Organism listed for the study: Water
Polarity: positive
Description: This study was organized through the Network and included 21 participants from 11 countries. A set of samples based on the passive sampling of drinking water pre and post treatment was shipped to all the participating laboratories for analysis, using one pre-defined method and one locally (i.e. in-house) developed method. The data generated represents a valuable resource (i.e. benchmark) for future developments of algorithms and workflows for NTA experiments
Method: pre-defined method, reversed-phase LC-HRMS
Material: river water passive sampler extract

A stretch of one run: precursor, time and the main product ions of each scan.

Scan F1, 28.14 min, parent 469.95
#m/z  Int.
184.887  0.10
327.080  0.12
439.210  0.11
441.298  1.00
441.325  0.17
442.308  0.31
443.185  0.08
443.312  0.11
443.333  0.15
459.179  0.15

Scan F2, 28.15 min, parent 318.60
#m/z  Int.
57.067  0.37
135.044  0.57
161.094  1.00
311.291  0.39
311.299  0.78
312.317  0.55
312.327  0.74
312.337  0.50
312.355  0.73
312.364  0.81

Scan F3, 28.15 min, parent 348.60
#m/z  Int.
57.068  0.55
149.023  0.56
203.051  0.48
210.103  0.57
210.107  1.00
326.966  0.97
326.974  0.56
327.073  0.58
327.078  0.54
327.083  0.54

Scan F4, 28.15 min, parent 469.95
#m/z  Int.
184.887  0.10
327.075  0.11
439.201  0.11
441.296  1.00
442.308  0.27
443.185  0.11
443.206  0.10
443.306  0.11
443.327  0.10
459.182  0.11

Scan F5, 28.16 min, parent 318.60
#m/z  Int.
57.067  0.46
57.071  0.25
135.042  0.62
153.067  0.25
161.098  0.82
311.296  0.74
312.330  0.94
312.367  1.00
313.325  0.25
313.363  0.31

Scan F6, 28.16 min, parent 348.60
#m/z  Int.
57.068  0.42
203.051  0.42
210.107  1.00
210.111  0.79
326.964  0.89
326.969  0.65
326.974  0.46
327.073  0.40
327.078  0.53
327.970  0.41

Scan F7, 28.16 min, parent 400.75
#m/z  Int.
184.883  0.72
184.887  0.69
200.861  0.48
283.256  0.79
283.263  1.00
283.268  0.89
311.286  0.49
311.294  0.61
327.070  0.49
385.228  0.48

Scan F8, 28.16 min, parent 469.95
#m/z  Int.
184.889  0.10
200.861  0.12
315.157  0.08
327.075  0.09
439.201  0.13
441.293  1.00
442.302  0.27
443.203  0.15
443.309  0.11
459.170  0.13

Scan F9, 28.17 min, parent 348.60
#m/z  Int.
57.068  0.48
184.885  0.31
210.107  1.00
210.111  0.65
210.115  0.39
326.958  0.61
326.964  0.69
327.075  0.38
327.080  0.60
328.962  0.30

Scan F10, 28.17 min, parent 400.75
#m/z  Int.
109.097  0.58
109.100  0.59
164.917  0.62
184.885  0.78
283.261  1.00
283.266  0.87
311.284  0.69
311.291  0.84
385.231  0.64
399.176  0.71

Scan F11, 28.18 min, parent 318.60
#m/z  Int.
57.068  0.75
71.084  0.27
85.100  0.28
135.042  0.64
161.094  1.00
311.165  0.31
311.294  0.63
312.328  0.85
312.365  0.98
313.328  0.29

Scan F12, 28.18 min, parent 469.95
#m/z  Int.
184.891  0.10
327.073  0.11
439.211  0.11
441.296  1.00
442.305  0.30
443.200  0.11
443.309  0.11
443.324  0.14
459.176  0.14
466.530  0.10

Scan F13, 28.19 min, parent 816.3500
#m/z  Int.
679.430  0.05
721.494  0.06
744.480  0.05
767.476  1.00
768.479  0.34
769.472  0.09
769.487  0.08
769.511  0.05
771.510  0.04
783.440  0.09

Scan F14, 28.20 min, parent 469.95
#m/z  Int.
315.157  0.09
327.086  0.08
439.196  0.10
441.299  1.00
442.296  0.28
443.197  0.13
443.318  0.10
443.330  0.08
459.170  0.09
459.188  0.10

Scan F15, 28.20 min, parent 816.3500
#m/z  Int.
685.437  0.04
721.490  0.05
737.437  0.05
767.433  0.05
767.476  1.00
768.483  0.44
769.480  0.16
783.448  0.07
784.462  0.05
804.476  0.04

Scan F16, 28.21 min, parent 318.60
#m/z  Int.
135.041  0.55
161.094  1.00
161.101  0.53
311.291  0.89
311.299  0.63
312.322  0.62
312.330  0.72
312.355  0.74
312.362  0.89
312.367  0.68

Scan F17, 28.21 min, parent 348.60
#m/z  Int.
57.068  0.57
210.109  1.00
210.113  0.77
326.964  0.77
326.969  0.63
326.974  0.55
327.073  0.60
327.078  0.50
327.083  0.53
327.965  0.57

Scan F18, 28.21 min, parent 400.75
#m/z  Int.
184.885  0.63
283.256  0.64
283.263  1.00
283.271  0.58
311.296  0.63
327.075  0.53
327.083  0.62
385.229  0.53
399.176  0.59
399.184  0.59

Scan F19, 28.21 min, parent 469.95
#m/z  Int.
57.068  0.10
164.924  0.14
184.889  0.13
327.073  0.09
439.199  0.12
441.299  1.00
442.305  0.26
443.206  0.13
443.321  0.13
459.179  0.11

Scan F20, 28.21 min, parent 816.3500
#m/z  Int.
489.247  0.03
650.443  0.04
721.486  0.03
767.471  1.00
768.471  0.32
769.483  0.09
771.517  0.03
783.436  0.04
783.476  0.03
784.439  0.03

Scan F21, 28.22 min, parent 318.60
#m/z  Int.
57.068  0.40
81.066  0.23
109.098  0.28
135.042  0.61
161.096  0.73
311.167  0.35
311.296  0.54
312.327  0.90
312.360  1.00
313.328  0.28

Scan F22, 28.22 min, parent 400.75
#m/z  Int.
57.067  0.62
71.083  1.00
85.099  0.37
109.097  0.39
149.019  0.58
149.023  0.73
184.885  0.35
283.259  0.57
283.263  0.62
327.073  0.35

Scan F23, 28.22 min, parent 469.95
#m/z  Int.
327.083  0.11
439.181  0.11
439.210  0.15
441.302  1.00
442.302  0.35
443.203  0.11
443.306  0.14
443.324  0.14
443.345  0.12
459.185  0.17

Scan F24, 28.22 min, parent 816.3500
#m/z  Int.
737.445  0.03
767.468  1.00
768.483  0.39
769.468  0.09
769.491  0.09
770.496  0.03
771.502  0.03
783.448  0.05
783.476  0.03
784.454  0.03

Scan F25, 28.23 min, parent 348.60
#m/z  Int.
57.068  0.83
60.081  0.53
69.068  0.51
81.067  0.53
95.083  0.60
210.107  1.00
210.111  0.85
326.966  0.87
327.073  0.50
327.081  0.59

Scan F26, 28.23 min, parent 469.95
#m/z  Int.
57.068  0.15
109.100  0.12
184.887  0.14
327.081  0.11
439.205  0.14
441.299  1.00
442.308  0.30
443.206  0.11
459.170  0.14
459.188  0.12

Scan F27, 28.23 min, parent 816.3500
#m/z  Int.
721.498  0.03
767.433  0.03
767.475  1.00
768.475  0.45
768.518  0.03
769.480  0.12
771.494  0.03
771.510  0.03
783.452  0.06
784.447  0.04

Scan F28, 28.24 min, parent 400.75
#m/z  Int.
184.889  0.45
283.261  1.00
283.268  0.81
311.289  0.93
311.294  0.59
311.299  0.51
327.076  0.62
385.229  0.46
385.237  0.85
399.179  0.46

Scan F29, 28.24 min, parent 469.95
#m/z  Int.
184.887  0.09
327.081  0.10
439.208  0.14
441.299  1.00
441.328  0.12
442.299  0.30
443.306  0.09
443.327  0.09
443.345  0.09
459.176  0.11

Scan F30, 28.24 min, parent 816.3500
#m/z  Int.
355.059  0.02
489.247  0.02
721.479  0.03
767.472  1.00
768.475  0.39
769.472  0.12
770.477  0.03
771.498  0.02
783.444  0.04
784.454  0.03
